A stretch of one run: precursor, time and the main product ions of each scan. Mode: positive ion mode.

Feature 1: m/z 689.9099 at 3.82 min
BEGIN PEAKS
[89.0612,349]
[133.0856,380]
[177.1126,345]
[221.1385,163]
[298.1655,89]
[678.9163,107]
[679.4249,154]
[679.9239,86]
[681.4018,306]
[681.8953,310]
[682.4022,114]
[687.4382,430]
[687.9465,110]
[689.9105,999]
END PEAKS

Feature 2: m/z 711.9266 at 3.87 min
BEGIN PEAKS
[80.0550,157]
[89.0598,657]
[124.0807,132]
[133.0876,999]
[155.0985,163]
[176.1015,160]
[177.1098,275]
[199.1254,132]
[221.1355,227]
[265.1573,219]
[342.7191,140]
[701.4009,132]
[709.4470,138]
[711.9329,539]
END PEAKS

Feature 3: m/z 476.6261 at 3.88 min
BEGIN PEAKS
[80.0543,164]
[87.0448,99]
[89.0606,999]
[90.0635,93]
[102.0692,225]
[115.0733,79]
[124.0787,230]
[131.0690,96]
[133.0842,598]
[134.0868,93]
[146.0941,214]
[155.0989,352]
[177.1109,669]
[221.1347,129]
END PEAKS

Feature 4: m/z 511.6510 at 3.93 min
BEGIN PEAKS
[87.0433,166]
[89.0608,667]
[124.0809,235]
[133.0852,999]
[144.0751,192]
[166.0904,219]
[177.1109,648]
[188.1021,222]
[210.1204,206]
[215.1264,979]
[221.1347,369]
[232.1318,195]
[479.2858,144]
[497.3015,206]
END PEAKS

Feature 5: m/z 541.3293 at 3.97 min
BEGIN PEAKS
[80.0550,113]
[87.0454,109]
[89.0610,718]
[102.0695,142]
[133.0856,604]
[146.0919,261]
[155.0981,167]
[177.1123,521]
[188.1057,190]
[215.1281,999]
[216.1321,216]
[221.1376,288]
[523.3119,267]
[524.3124,129]
END PEAKS

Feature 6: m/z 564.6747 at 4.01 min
BEGIN PEAKS
[80.0565,156]
[87.0456,217]
[89.0609,787]
[102.0695,175]
[124.0819,175]
[133.0849,999]
[155.1010,176]
[166.0900,118]
[175.0947,127]
[177.1135,322]
[178.1169,104]
[199.1245,303]
[221.1355,433]
[243.1520,212]
END PEAKS

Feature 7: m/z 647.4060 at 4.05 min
BEGIN PEAKS
[89.0611,152]
[115.0777,86]
[177.1102,122]
[197.1171,156]
[215.1287,999]
[216.1328,146]
[259.1515,251]
[303.1787,144]
[347.2036,152]
[348.2072,54]
[463.2496,77]
[611.3693,141]
[629.3770,125]
[647.4056,356]
END PEAKS

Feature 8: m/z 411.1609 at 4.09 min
BEGIN PEAKS
[81.0344,46]
[107.0864,69]
[131.0848,85]
[149.0966,79]
[169.1247,77]
[188.1005,47]
[225.1205,69]
[246.2329,56]
[291.1191,51]
[373.1939,52]
[376.9677,51]
[404.6837,61]
[409.2301,90]
[411.1627,999]
END PEAKS

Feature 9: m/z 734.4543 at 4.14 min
BEGIN PEAKS
[133.0811,170]
[171.1019,156]
[215.1271,999]
[216.1308,303]
[259.1557,308]
[265.1871,223]
[287.0298,152]
[303.1826,366]
[557.3026,227]
[579.1268,192]
[613.3388,152]
[715.6279,156]
[718.4506,156]
[734.4605,794]
END PEAKS

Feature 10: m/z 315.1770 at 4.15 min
BEGIN PEAKS
[127.1107,55]
[141.0893,55]
[151.1076,57]
[186.0725,59]
[254.0530,61]
[256.1376,86]
[257.1285,110]
[258.1609,63]
[263.1693,67]
[296.1367,90]
[296.2069,61]
[299.1376,55]
[309.1187,59]
[315.1762,999]
END PEAKS

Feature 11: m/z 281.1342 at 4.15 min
BEGIN PEAKS
[81.0701,156]
[83.0495,79]
[96.0898,87]
[131.1039,74]
[139.1102,79]
[188.0574,71]
[200.0883,74]
[201.1327,63]
[221.1111,145]
[222.1096,85]
[227.0525,90]
[262.9102,63]
[279.1321,92]
[281.1328,999]
END PEAKS

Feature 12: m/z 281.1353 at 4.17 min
BEGIN PEAKS
[123.0916,67]
[139.1116,112]
[145.0156,53]
[163.1525,60]
[190.0819,67]
[195.1689,53]
[207.1289,53]
[212.1682,51]
[219.1026,123]
[221.1182,77]
[222.1063,58]
[264.1669,60]
[277.1297,112]
[281.1355,999]
END PEAKS

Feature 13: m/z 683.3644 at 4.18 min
BEGIN PEAKS
[194.1167,496]
[195.1216,102]
[204.1024,174]
[220.0953,67]
[266.1010,999]
[267.1031,101]
[293.1836,255]
[303.1686,661]
[304.1719,97]
[319.2000,274]
[329.1846,185]
[391.1849,820]
[392.1912,224]
[683.3655,255]
END PEAKS

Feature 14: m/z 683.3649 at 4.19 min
BEGIN PEAKS
[176.1110,134]
[178.0852,107]
[194.1187,709]
[204.1011,350]
[220.0935,127]
[222.1151,164]
[266.1016,999]
[267.1072,230]
[303.1697,840]
[304.1728,181]
[319.1987,204]
[391.1844,843]
[392.1937,154]
[683.3640,303]
END PEAKS

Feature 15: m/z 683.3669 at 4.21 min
BEGIN PEAKS
[178.0866,202]
[192.1029,287]
[194.1172,423]
[220.0949,191]
[266.1003,999]
[267.1023,206]
[293.1849,265]
[303.1698,569]
[304.1716,211]
[329.1867,239]
[391.1874,879]
[392.1936,300]
[681.4052,259]
[683.3693,295]
END PEAKS

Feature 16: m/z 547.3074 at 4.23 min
BEGIN PEAKS
[89.0600,146]
[159.1206,79]
[166.0889,83]
[172.1274,81]
[188.0978,83]
[221.0491,88]
[225.1374,150]
[346.0997,105]
[457.7957,81]
[463.2336,83]
[524.1367,94]
[544.8178,112]
[545.3148,101]
[547.3110,999]
END PEAKS

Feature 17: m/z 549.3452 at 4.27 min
BEGIN PEAKS
[89.0590,110]
[199.1309,256]
[231.1155,77]
[241.1683,116]
[299.1731,810]
[300.1801,847]
[361.2157,90]
[424.2560,176]
[425.2634,200]
[442.2240,84]
[467.2234,109]
[547.3198,208]
[547.7835,116]
[549.3420,999]
END PEAKS

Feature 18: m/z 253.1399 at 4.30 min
BEGIN PEAKS
[75.0424,84]
[100.0738,110]
[104.1094,97]
[151.1158,107]
[152.0771,81]
[191.0764,91]
[195.9091,68]
[211.8662,68]
[228.9135,78]
[241.0384,94]
[246.0220,65]
[253.1391,999]
END PEAKS

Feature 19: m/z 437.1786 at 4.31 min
BEGIN PEAKS
[81.0696,80]
[95.0481,77]
[99.0820,95]
[184.0762,83]
[235.1280,86]
[299.1483,130]
[300.1903,83]
[374.3236,118]
[377.1590,180]
[378.1517,112]
[399.4652,100]
[430.1515,86]
[435.2326,136]
[437.1797,999]
END PEAKS

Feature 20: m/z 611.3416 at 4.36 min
BEGIN PEAKS
[150.0924,462]
[151.0913,100]
[166.0852,109]
[168.1036,795]
[170.1041,97]
[188.1038,72]
[233.1659,100]
[275.1749,217]
[283.1641,99]
[291.1631,161]
[293.1844,999]
[294.1890,217]
[483.1948,67]
[611.3473,677]
END PEAKS

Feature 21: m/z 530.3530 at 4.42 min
BEGIN PEAKS
[89.0600,45]
[133.0836,145]
[143.1063,999]
[144.1082,114]
[177.1156,48]
[513.3254,178]
[514.3285,98]
[530.3577,507]
END PEAKS

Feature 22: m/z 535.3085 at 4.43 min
BEGIN PEAKS
[80.0528,26]
[87.0455,31]
[136.0639,21]
[143.1064,35]
[146.0593,19]
[166.0917,19]
[210.1169,25]
[241.1440,19]
[419.2195,19]
[422.1095,18]
[532.3488,24]
[532.3759,24]
[533.3427,19]
[535.3120,999]
END PEAKS

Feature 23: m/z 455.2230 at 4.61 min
BEGIN PEAKS
[109.1024,125]
[193.1580,187]
[219.0857,122]
[275.1166,94]
[301.0262,94]
[333.1273,97]
[337.1897,125]
[353.1974,105]
[395.2018,156]
[399.8147,99]
[439.2790,116]
[453.1852,213]
[453.2954,97]
[455.2250,999]
END PEAKS

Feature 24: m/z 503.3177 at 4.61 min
BEGIN PEAKS
[80.0557,65]
[117.0694,78]
[143.0845,80]
[155.1001,74]
[168.1116,91]
[233.1552,78]
[250.1992,72]
[263.1650,93]
[289.1049,65]
[409.3386,74]
[458.2850,78]
[459.2388,109]
[470.9237,76]
[503.3168,999]
END PEAKS

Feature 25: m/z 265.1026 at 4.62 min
BEGIN PEAKS
[97.0989,56]
[119.0849,52]
[131.0739,61]
[133.1553,26]
[161.0996,36]
[187.0922,43]
[193.0795,28]
[212.9844,48]
[237.0979,51]
[245.0390,36]
[263.2073,28]
[265.1034,999]
END PEAKS

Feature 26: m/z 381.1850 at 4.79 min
BEGIN PEAKS
[119.0899,22]
[121.1022,44]
[131.0872,19]
[139.1116,17]
[161.1288,21]
[261.1449,23]
[321.1684,130]
[322.1634,19]
[323.1485,25]
[361.2833,30]
[379.1761,34]
[379.2188,29]
[379.2946,36]
[381.1863,999]
END PEAKS

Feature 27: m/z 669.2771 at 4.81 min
BEGIN PEAKS
[117.0677,151]
[133.0862,89]
[183.1134,87]
[199.1254,80]
[215.1335,84]
[288.1706,91]
[319.1566,89]
[369.1683,80]
[461.9140,84]
[489.2062,84]
[609.2576,235]
[610.2425,144]
[611.3395,87]
[669.2742,999]
END PEAKS

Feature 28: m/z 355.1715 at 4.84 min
BEGIN PEAKS
[117.0744,70]
[121.0975,89]
[135.1129,75]
[147.0898,94]
[157.0836,89]
[183.0703,78]
[183.1125,113]
[241.2440,72]
[295.1514,83]
[297.1092,83]
[353.0623,75]
[353.1459,81]
[353.2238,134]
[355.1752,999]
END PEAKS

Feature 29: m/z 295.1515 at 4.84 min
BEGIN PEAKS
[107.0716,56]
[122.0665,51]
[183.1387,96]
[216.1242,76]
[221.1031,121]
[235.1271,240]
[237.1475,71]
[245.9048,56]
[279.1082,102]
[279.2369,141]
[295.1537,999]
END PEAKS

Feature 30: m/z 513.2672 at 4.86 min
BEGIN PEAKS
[100.0825,58]
[104.9615,68]
[126.0954,65]
[133.0847,140]
[180.0147,61]
[244.1533,63]
[451.2036,71]
[461.2276,131]
[489.2151,107]
[510.3053,66]
[511.2094,74]
[511.2804,75]
[511.3358,69]
[513.2655,999]
END PEAKS

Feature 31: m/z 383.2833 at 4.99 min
BEGIN PEAKS
[171.1373,999]
[172.1398,116]
[365.2514,154]
END PEAKS

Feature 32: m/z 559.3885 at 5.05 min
BEGIN PEAKS
[133.0860,49]
[171.1371,999]
[172.1397,97]
[541.3582,181]
[542.3632,44]
[559.3893,116]
END PEAKS

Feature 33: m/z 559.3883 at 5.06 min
BEGIN PEAKS
[89.0603,40]
[133.0854,55]
[171.1372,999]
[172.1410,100]
[541.3585,245]
[542.3621,64]
[559.3871,154]
END PEAKS

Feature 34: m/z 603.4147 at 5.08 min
BEGIN PEAKS
[89.0599,50]
[133.0854,67]
[171.1372,999]
[172.1406,103]
[585.3843,226]
[586.3869,78]
[603.4156,247]
END PEAKS

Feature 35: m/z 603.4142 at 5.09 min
BEGIN PEAKS
[89.0601,55]
[133.0851,63]
[171.1373,999]
[172.1403,103]
[585.3850,229]
[586.3883,56]
[603.4146,225]
END PEAKS

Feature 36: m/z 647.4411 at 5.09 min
BEGIN PEAKS
[89.0603,62]
[133.0854,68]
[171.1375,999]
[172.1414,105]
[629.4106,138]
[630.4142,49]
[647.4401,229]
END PEAKS

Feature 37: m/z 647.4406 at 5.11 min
BEGIN PEAKS
[89.0605,63]
[133.0858,81]
[171.1373,999]
[172.1401,107]
[629.4116,207]
[630.4157,73]
[647.4423,346]
END PEAKS

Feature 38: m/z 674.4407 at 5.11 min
BEGIN PEAKS
[89.0604,93]
[133.0851,100]
[171.1373,999]
[172.1405,92]
[177.1101,58]
[303.2138,45]
[674.4410,50]
END PEAKS

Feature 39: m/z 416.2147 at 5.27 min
BEGIN PEAKS
[119.0852,999]
[120.0886,110]
[135.0787,160]
[147.0642,45]
END PEAKS

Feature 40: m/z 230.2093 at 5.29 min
BEGIN PEAKS
[79.0553,25]
[147.1076,19]
[149.1347,27]
[184.2035,35]
[185.2046,28]
[189.1585,25]
[191.1272,43]
[193.0146,28]
[193.2001,37]
[202.2147,385]
[203.2184,147]
[212.2012,197]
[213.2044,27]
[230.2091,999]
END PEAKS

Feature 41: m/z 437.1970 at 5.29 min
BEGIN PEAKS
[125.0998,50]
[145.9270,66]
[189.1608,52]
[228.9806,52]
[243.1279,70]
[246.2217,50]
[280.2478,59]
[296.0938,61]
[321.9721,73]
[346.2695,59]
[351.2539,59]
[405.1685,73]
[406.1699,176]
[437.1934,999]
END PEAKS

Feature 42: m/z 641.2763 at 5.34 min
BEGIN PEAKS
[119.0851,82]
[199.1482,250]
[259.1659,71]
[315.1977,64]
[326.2589,57]
[399.2016,55]
[521.2361,218]
[579.2806,86]
[580.2840,63]
[581.2615,258]
[582.2574,63]
[638.2913,65]
[639.2939,225]
[641.2827,999]
END PEAKS

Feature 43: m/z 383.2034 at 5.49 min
BEGIN PEAKS
[93.0733,71]
[97.0989,62]
[125.0930,57]
[131.0837,42]
[137.0999,38]
[177.1236,50]
[180.0764,62]
[181.0714,40]
[186.1238,42]
[205.1519,55]
[218.1191,57]
[323.1755,126]
[381.2531,47]
[383.2040,999]
END PEAKS

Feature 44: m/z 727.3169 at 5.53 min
BEGIN PEAKS
[145.1016,56]
[225.1579,124]
[269.2070,40]
[286.1870,39]
[369.2391,40]
[425.2334,37]
[545.2769,45]
[607.2724,101]
[665.3118,133]
[666.3135,63]
[667.2847,146]
[724.3242,58]
[725.3365,412]
[727.3155,999]
END PEAKS

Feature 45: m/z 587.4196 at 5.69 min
BEGIN PEAKS
[133.0851,40]
[199.1684,999]
[200.1717,115]
[569.3903,155]
[570.3926,45]
[587.4196,109]
END PEAKS

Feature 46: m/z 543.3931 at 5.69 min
BEGIN PEAKS
[199.1684,999]
[200.1725,121]
[525.3635,153]
[526.3668,44]
[543.3921,68]
END PEAKS

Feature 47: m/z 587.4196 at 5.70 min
BEGIN PEAKS
[89.0599,47]
[133.0859,62]
[199.1686,999]
[200.1720,136]
[569.3901,223]
[570.3928,75]
[587.4194,198]
END PEAKS

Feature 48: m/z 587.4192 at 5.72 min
BEGIN PEAKS
[133.0861,50]
[199.1685,999]
[200.1723,133]
[569.3896,131]
[570.3902,43]
[587.4184,110]
END PEAKS

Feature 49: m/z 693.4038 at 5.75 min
BEGIN PEAKS
[133.0833,35]
[199.1760,21]
[200.1727,21]
[245.1448,19]
[271.1801,22]
[319.1332,21]
[337.0977,21]
[349.1793,32]
[350.1888,41]
[368.1952,19]
[371.1615,71]
[635.3914,23]
[691.4603,89]
[693.4045,999]
END PEAKS

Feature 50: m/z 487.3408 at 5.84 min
BEGIN PEAKS
[81.0716,72]
[135.1190,91]
[179.0224,69]
[199.1298,76]
[232.1700,72]
[261.1443,72]
[305.0458,70]
[313.2765,78]
[419.1793,131]
[424.1817,78]
[442.1990,163]
[469.3315,156]
[470.3322,70]
[487.3366,999]
END PEAKS

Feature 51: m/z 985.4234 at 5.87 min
BEGIN PEAKS
[145.0974,99]
[155.0844,95]
[171.1196,157]
[196.1178,115]
[209.1406,87]
[235.1507,109]
[644.0162,103]
[745.3364,141]
[865.3881,117]
[923.4301,168]
[925.4060,274]
[981.4269,113]
[983.4482,408]
[985.4271,999]
END PEAKS

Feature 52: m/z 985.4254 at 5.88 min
BEGIN PEAKS
[131.0844,77]
[155.0868,83]
[168.0955,68]
[195.1114,90]
[209.1303,125]
[303.2106,120]
[423.2630,70]
[865.3688,90]
[925.4041,225]
[981.4130,125]
[982.4460,103]
[983.4454,447]
[983.5727,78]
[985.4271,999]
END PEAKS

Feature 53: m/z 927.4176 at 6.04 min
BEGIN PEAKS
[147.1140,173]
[159.1159,142]
[175.1493,92]
[567.2958,87]
[627.3214,94]
[685.3624,90]
[688.3614,91]
[745.3708,91]
[807.3792,90]
[865.4116,212]
[867.4012,139]
[868.4030,147]
[925.4330,966]
[927.4231,999]
END PEAKS

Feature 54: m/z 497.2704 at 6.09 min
BEGIN PEAKS
[80.0663,49]
[81.0688,59]
[133.0978,74]
[212.1968,47]
[279.1566,60]
[286.1688,59]
[321.1701,52]
[377.2315,142]
[403.2506,52]
[437.2457,98]
[495.2632,54]
[495.2933,52]
[495.3298,84]
[497.2702,999]
END PEAKS

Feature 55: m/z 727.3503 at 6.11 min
BEGIN PEAKS
[145.1027,151]
[172.1386,141]
[289.1825,123]
[297.2440,244]
[385.1728,999]
[386.1841,257]
[607.3157,128]
[667.3346,121]
[668.3361,226]
[669.3278,131]
[724.4424,330]
[725.3596,337]
[725.4561,201]
[727.3506,956]
END PEAKS

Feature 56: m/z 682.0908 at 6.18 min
BEGIN PEAKS
[87.0457,300]
[89.0605,999]
[133.0851,971]
[177.1095,722]
[188.1049,357]
[247.2035,396]
[291.2320,481]
[495.2587,473]
[674.7610,283]
[678.4408,297]
[679.4316,326]
[680.0942,334]
[680.4344,736]
[682.0861,758]
END PEAKS

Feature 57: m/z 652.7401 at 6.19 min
BEGIN PEAKS
[85.1023,247]
[87.0452,274]
[89.0593,759]
[133.0855,999]
[177.1125,495]
[210.1176,182]
[221.1366,182]
[232.1310,221]
[247.2063,215]
[291.2302,253]
[451.2264,176]
[650.7532,477]
[651.0872,447]
[652.7361,789]
END PEAKS

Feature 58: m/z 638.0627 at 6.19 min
BEGIN PEAKS
[89.0607,711]
[121.0635,258]
[133.0854,999]
[155.0993,378]
[177.1126,475]
[210.1152,259]
[221.1383,318]
[243.1479,207]
[247.2026,424]
[291.2326,225]
[451.2331,419]
[635.4150,275]
[636.4050,430]
[638.0571,711]
END PEAKS

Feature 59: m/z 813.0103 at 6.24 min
BEGIN PEAKS
[89.0614,250]
[131.0697,98]
[133.0857,410]
[165.0888,116]
[177.1116,254]
[221.1376,89]
[227.1994,188]
[247.2054,268]
[265.1665,74]
[291.2295,201]
[810.5367,397]
[811.0343,343]
[811.4116,102]
[813.0124,999]
END PEAKS

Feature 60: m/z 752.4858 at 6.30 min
BEGIN PEAKS
[227.1991,19]
[228.2033,18]
[551.3032,29]
[749.4529,16]
[752.4866,999]
END PEAKS

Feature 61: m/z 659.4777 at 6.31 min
BEGIN PEAKS
[89.0608,53]
[133.0860,63]
[227.2001,999]
[228.2032,159]
[641.4479,108]
[659.4783,178]
END PEAKS

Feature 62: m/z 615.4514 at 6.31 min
BEGIN PEAKS
[89.0604,43]
[133.0854,58]
[227.2001,999]
[228.2032,144]
[597.4222,128]
[598.4243,47]
[615.4511,141]
END PEAKS

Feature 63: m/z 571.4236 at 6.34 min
BEGIN PEAKS
[133.0855,43]
[227.1997,999]
[228.2029,150]
[553.3942,156]
[554.3982,48]
[571.4240,98]
END PEAKS

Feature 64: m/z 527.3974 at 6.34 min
BEGIN PEAKS
[227.1998,999]
[228.2030,142]
[509.3689,148]
[510.3721,41]
[527.3983,51]
END PEAKS

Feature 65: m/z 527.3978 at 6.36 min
BEGIN PEAKS
[227.1997,999]
[228.2032,155]
[509.3686,161]
[510.3731,46]
[527.3976,48]
END PEAKS

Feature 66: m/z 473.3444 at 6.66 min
BEGIN PEAKS
[79.0560,16]
[121.1015,16]
[135.1180,19]
[149.1310,19]
[175.1459,31]
[177.1666,15]
[189.1619,29]
[231.2097,26]
[235.1650,50]
[245.1902,20]
[317.2081,43]
[408.3476,15]
[471.3451,344]
[473.3451,999]
END PEAKS

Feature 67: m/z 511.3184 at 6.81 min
BEGIN PEAKS
[89.0601,92]
[117.0901,51]
[133.0874,60]
[175.1295,38]
[177.1091,49]
[211.2047,45]
[227.1987,448]
[228.2010,88]
[233.1758,45]
[255.2302,607]
[256.2325,131]
[465.3451,42]
[508.8379,71]
[511.3190,999]
END PEAKS

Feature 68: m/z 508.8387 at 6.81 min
BEGIN PEAKS
[89.0605,123]
[97.1027,52]
[133.0869,115]
[227.1994,750]
[228.2052,56]
[255.2308,999]
[256.2353,134]
[315.2212,56]
[327.1980,54]
[447.2684,89]
[500.3311,61]
[500.8363,47]
[507.2930,218]
[508.8385,67]
END PEAKS

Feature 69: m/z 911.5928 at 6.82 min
BEGIN PEAKS
[87.0464,7]
[89.0610,7]
[255.2289,99]
[256.2348,64]
[257.2332,6]
[890.6061,6]
[907.5767,8]
[907.6377,103]
[908.0416,7]
[908.6421,39]
[909.4445,46]
[909.5679,8]
[909.6389,15]
[911.5917,999]
END PEAKS

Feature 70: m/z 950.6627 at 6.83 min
BEGIN PEAKS
[89.0609,139]
[133.0854,71]
[177.1117,77]
[255.2312,999]
[256.2360,179]
[257.2373,41]
[947.6169,45]
[950.6597,446]
END PEAKS

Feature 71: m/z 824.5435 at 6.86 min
BEGIN PEAKS
[255.2294,31]
[256.2350,22]
[595.3322,30]
[820.5918,25]
[824.5433,999]
END PEAKS

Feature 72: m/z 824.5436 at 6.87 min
BEGIN PEAKS
[255.2325,35]
[256.2343,27]
[595.3321,17]
[820.5921,26]
[824.5442,999]
END PEAKS

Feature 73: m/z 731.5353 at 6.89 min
BEGIN PEAKS
[89.0603,46]
[133.0853,62]
[255.2312,999]
[256.2346,170]
[713.5057,67]
[731.5357,188]
END PEAKS

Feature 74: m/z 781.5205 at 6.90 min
BEGIN PEAKS
[779.5137,999]
[781.5206,107]
END PEAKS

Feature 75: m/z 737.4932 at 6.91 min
BEGIN PEAKS
[735.4874,999]
[737.4936,105]
END PEAKS

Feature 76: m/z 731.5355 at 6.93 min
BEGIN PEAKS
[89.0604,56]
[133.0869,59]
[255.2308,999]
[256.2345,176]
[713.5067,76]
[731.5328,194]
END PEAKS

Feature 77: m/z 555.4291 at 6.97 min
BEGIN PEAKS
[255.2313,999]
[256.2346,172]
[537.3994,144]
[538.4026,59]
[555.4301,59]
END PEAKS

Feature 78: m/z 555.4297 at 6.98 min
BEGIN PEAKS
[255.2310,999]
[256.2343,165]
[537.3999,225]
[538.4020,70]
[555.4294,99]
END PEAKS

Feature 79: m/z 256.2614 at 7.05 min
BEGIN PEAKS
[85.1010,111]
[95.0836,83]
[256.2639,999]
END PEAKS

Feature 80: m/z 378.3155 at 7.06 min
BEGIN PEAKS
[105.0432,61]
[135.1187,65]
[141.1139,65]
[147.0786,55]
[164.1521,63]
[171.1357,116]
[175.1467,68]
[179.1398,61]
[227.2008,192]
[243.1860,68]
[255.2310,999]
[256.2325,106]
[321.1996,82]
[376.2860,97]
END PEAKS

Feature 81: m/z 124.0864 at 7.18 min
BEGIN PEAKS
[123.0899,141]
[124.0865,999]
[124.1295,35]
END PEAKS

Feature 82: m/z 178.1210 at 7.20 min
BEGIN PEAKS
[119.0495,55]
[124.0961,61]
[136.0832,61]
[178.1223,999]
END PEAKS

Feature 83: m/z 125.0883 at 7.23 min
BEGIN PEAKS
[83.0614,953]
[84.9603,999]
END PEAKS

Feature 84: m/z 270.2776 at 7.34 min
BEGIN PEAKS
[92.0502,35]
[133.1005,27]
[185.0959,29]
[228.2330,182]
[270.2810,999]
END PEAKS

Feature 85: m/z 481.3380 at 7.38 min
BEGIN PEAKS
[89.0611,233]
[90.0653,51]
[133.0866,189]
[175.0957,44]
[177.1093,93]
[221.1395,119]
[239.2335,71]
[283.2620,999]
[284.2661,401]
END PEAKS

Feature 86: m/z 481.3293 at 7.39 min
BEGIN PEAKS
[89.0610,119]
[133.0854,124]
[177.1105,107]
[239.2359,46]
[283.2620,999]
[284.2654,180]
END PEAKS

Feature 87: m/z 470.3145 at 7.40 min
BEGIN PEAKS
[85.1069,52]
[89.0622,58]
[95.0825,57]
[166.0877,57]
[188.1039,41]
[239.2338,113]
[283.2616,999]
[284.2680,175]
[317.7159,51]
[349.1708,55]
[349.2149,49]
[466.7839,49]
[467.2903,63]
[470.3161,89]
END PEAKS

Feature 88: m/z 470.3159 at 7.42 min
BEGIN PEAKS
[95.0832,70]
[133.0877,94]
[178.1113,48]
[232.1268,60]
[239.2371,94]
[283.2634,999]
[284.2677,292]
[309.1990,62]
[333.1897,63]
[385.8172,50]
[397.2780,47]
[403.2849,48]
[467.3203,62]
[468.2507,82]
END PEAKS

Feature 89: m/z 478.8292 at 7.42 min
BEGIN PEAKS
[175.0952,41]
[221.1385,45]
[239.2348,41]
[283.2635,999]
[284.2638,103]
[329.2467,57]
[423.2409,54]
END PEAKS

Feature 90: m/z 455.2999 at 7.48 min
BEGIN PEAKS
[89.0593,78]
[98.9871,48]
[135.1143,86]
[163.1483,54]
[164.1491,95]
[177.1582,95]
[218.1069,66]
[265.2571,63]
[275.2609,63]
[327.2313,66]
[437.2399,75]
[448.7810,107]
[453.1555,60]
[455.2949,999]
END PEAKS

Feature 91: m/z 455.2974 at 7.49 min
BEGIN PEAKS
[85.1027,111]
[143.1026,59]
[189.1619,75]
[221.2264,101]
[275.2621,59]
[398.1908,65]
[413.2115,59]
[435.4379,75]
[452.3087,65]
[453.3304,69]
[453.4018,75]
[453.5236,52]
[453.7836,82]
[455.2995,999]
END PEAKS

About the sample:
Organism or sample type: Homo sapiens
Acquired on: maXis
Study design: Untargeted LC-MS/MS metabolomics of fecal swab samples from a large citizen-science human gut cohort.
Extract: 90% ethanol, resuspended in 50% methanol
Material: feces
Clinical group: healthy
Project: AmericanGut3K dataset
